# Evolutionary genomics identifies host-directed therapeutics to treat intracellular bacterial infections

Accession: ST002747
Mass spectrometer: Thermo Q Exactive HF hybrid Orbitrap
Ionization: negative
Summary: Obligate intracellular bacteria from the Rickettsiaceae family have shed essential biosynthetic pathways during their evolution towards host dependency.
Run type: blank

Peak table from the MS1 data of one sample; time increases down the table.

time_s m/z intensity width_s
72 271.1915 2.6e5 2
72 91.0056 1.6e5 2
72 190.9768 8.9e4 8
72 216.8769 7.6e4 9
72 357.2286 6.0e4 2
73 187.1339 4.6e5 4
73 157.0869 4.0e5 2
73 162.9028 2.9e5 2
73 164.8998 2.1e5 2
73 159.0074 1.5e5 4
73 155.0713 1.0e5 6
73 296.1869 9.9e4 2
73 198.0230 8.9e4 2
73 274.9861 7.1e4 3
73 209.0126 7.0e4 2
73 243.1239 6.8e4 3
73 367.0020 6.0e4 8
73 377.9461 6.3e5 2
73 257.1757 5.0e5 2
73 398.0036 4.4e5 2
73 149.9687 3.8e5 2
73 343.2125 2.7e5 2
73 79.9574 1.6e5 2
73 404.9650 1.4e5 2
73 63.0187 1.3e5 2
73 439.0062 1.2e5 2
73 387.9749 1.2e5 2
73 381.9397 1.0e5 2
73 365.0025 1.0e5 2
73 63.0198 9.5e4 2
73 126.0560 9.4e4 2
73 265.8508 9.4e4 8
73 283.1552 7.8e4 2
73 320.0608 5.7e4 2
73 79.9561 5.6e4 2
73 225.0169 5.1e5 2
73 146.9873 2.7e5 2
73 257.1394 1.6e5 3
73 279.1271 1.5e5 2
73 353.2157 1.4e5 5
73 513.3097 9.6e4 2
73 273.0432 7.6e4 2
73 219.8454 6.6e4 8
73 201.0766 6.0e4 4
73 331.1400 5.5e4 3
73 406.9617 5.1e4 2
73 317.8302 5.0e4 7
74 228.0182 1.4e5 2
74 162.9986 7.6e4 4
74 231.1238 6.8e4 3
74 267.8480 6.4e4 7
74 485.1302 3.1e5 3
74 329.1968 9.4e4 2
74 108.0202 8.9e4 2
74 407.1875 7.5e4 2
74 165.0556 6.8e4 2
74 188.1373 5.7e4 3
74 261.0980 5.4e4 2
75 187.0974 4.2e5 3
75 270.2074 3.1e5 3
75 185.0504 1.6e5 2
75 181.0175 1.4e5 3
75 84.8004 1.3e5 3
75 355.0198 1.1e5 14
75 84.8020 9.7e4 4
75 287.2227 8.5e4 3
75 182.9883 8.4e4 15
75 193.0504 8.3e4 3
75 300.0758 7.3e4 3
75 217.8655 6.1e4 2
75 401.0052 5.9e4 13
75 104.9748 5.6e4 2
75 271.0205 5.4e4 4
75 254.9898 5.0e4 14
75 224.8034 6.3e5 3
75 485.2789 4.2e5 2
75 512.1177 2.0e5 2
75 665.3916 1.6e5 3
75 148.9645 1.3e5 4
75 125.0607 1.2e5 2
75 128.0352 1.1e5 17
75 119.0540 9.6e4 13
75 333.0180 7.5e4 6
75 451.0574 6.9e4 2
75 335.0142 6.0e4 14
75 289.0113 5.7e4 15
76 279.7965 6.8e5 2
76 471.1144 5.9e5 3
76 315.1814 4.2e5 2
76 228.0700 3.2e5 30
76 81.2965 2.9e5 5
76 183.0661 2.7e5 3
76 651.3763 2.6e5 3
76 259.0010 2.3e5 15
76 169.0505 2.3e5 3
76 81.2980 2.2e5 3
76 188.9978 1.3e5 3
76 250.7820 1.2e5 2
76 244.9853 9.8e4 9
76 122.0246 9.4e4 15
76 393.1717 8.9e4 3
76 228.7987 8.4e4 2
76 257.0055 7.3e4 3
76 358.9952 6.8e4 5
76 225.8973 6.5e4 5
76 296.9980 6.0e4 13
76 321.0176 5.7e4 14
76 144.0665 5.6e4 17
76 130.0508 5.1e4 7
76 92.9957 3.5e5 2
76 176.9979 2.9e5 6
76 273.9672 2.3e5 2
76 241.0104 2.2e5 21
76 638.3639 1.7e5 3
76 256.1916 1.5e5 2
76 308.9980 1.4e5 15
76 341.0042 1.2e5 15
76 373.0103 1.1e5 3
76 223.0280 1.0e5 3
76 255.1237 8.8e4 5
76 274.9959 8.5e4 13
76 431.2259 8.3e4 2
76 336.9928 7.9e4 3
76 133.0081 7.9e4 3
76 326.9887 7.8e4 6
76 351.0086 7.6e4 6
76 206.9885 6.7e4 3
76 286.9960 6.4e4 4
76 383.0146 6.3e4 4
76 301.0114 6.1e4 14
76 455.0143 5.9e4 7
76 421.0119 5.1e4 14
76 367.0200 4.9e4 3
76 400.8973 5.0e5 2
76 226.8011 4.3e5 2
76 540.1557 2.1e5 2
76 529.3047 1.6e5 2
76 458.1018 1.2e5 2
76 139.1127 1.0e5 2
76 233.0042 7.4e4 5
76 253.0105 7.0e4 4
76 419.0323 5.0e4 5
77 359.8941 7.1e5 2
77 341.0851 6.7e5 2
77 341.8335 6.4e5 2
77 134.0066 5.9e5 2
77 526.1396 4.0e5 2
77 311.0656 3.8e5 4
77 77.7940 3.1e5 4
77 518.8310 3.0e5 2
77 314.1677 3.0e5 4
77 151.0398 2.2e5 2
77 223.0199 1.0e5 15
77 197.0278 8.2e4 2
77 79.9573 8.0e4 2
77 368.9991 6.2e4 4
77 90.0277 6.0e4 14
77 173.9260 5.8e4 10
77 317.0059 5.3e4 6
77 129.0556 3.9e5 5
77 498.1020 1.8e5 2
78 343.8932 4.2e5 2
78 210.8840 2.5e5 2
78 314.8792 2.1e5 2
78 300.9201 2.0e5 4
78 321.1740 6.9e5 2
78 326.9030 4.9e5 2
78 398.8864 4.5e5 2
78 112.6475 4.5e5 2
78 283.1105 3.4e5 2
78 637.3604 3.1e5 3
78 275.8238 1.8e5 2
78 248.0400 1.5e5 2
78 367.9064 1.5e5 2
78 258.9156 5.8e5 2
78 158.9909 4.7e5 2
78 411.1461 2.4e5 2
79 369.1530 7.3e5 2
79 623.3447 6.9e5 3
79 77.7926 5.4e5 4
79 425.1616 4.9e5 2
79 183.0123 4.7e5 5
79 239.0958 4.6e5 1
79 356.1689 4.2e5 2
79 87.0087 4.2e5 47
79 180.9730 3.7e5 2
79 233.1546 3.0e5 366
79 74.2887 2.2e5 3
79 333.8384 2.0e5 3
79 335.8355 1.8e5 3
79 343.0026 1.1e5 5
79 247.0006 1.0e5 23
79 609.3288 5.8e5 2
79 457.0993 5.4e5 2
79 265.8772 5.1e5 3
79 235.9260 4.9e5 22
79 443.0837 4.9e5 2
79 323.1686 4.8e5 4
79 115.9206 3.1e5 20
79 75.0087 2.9e5 12
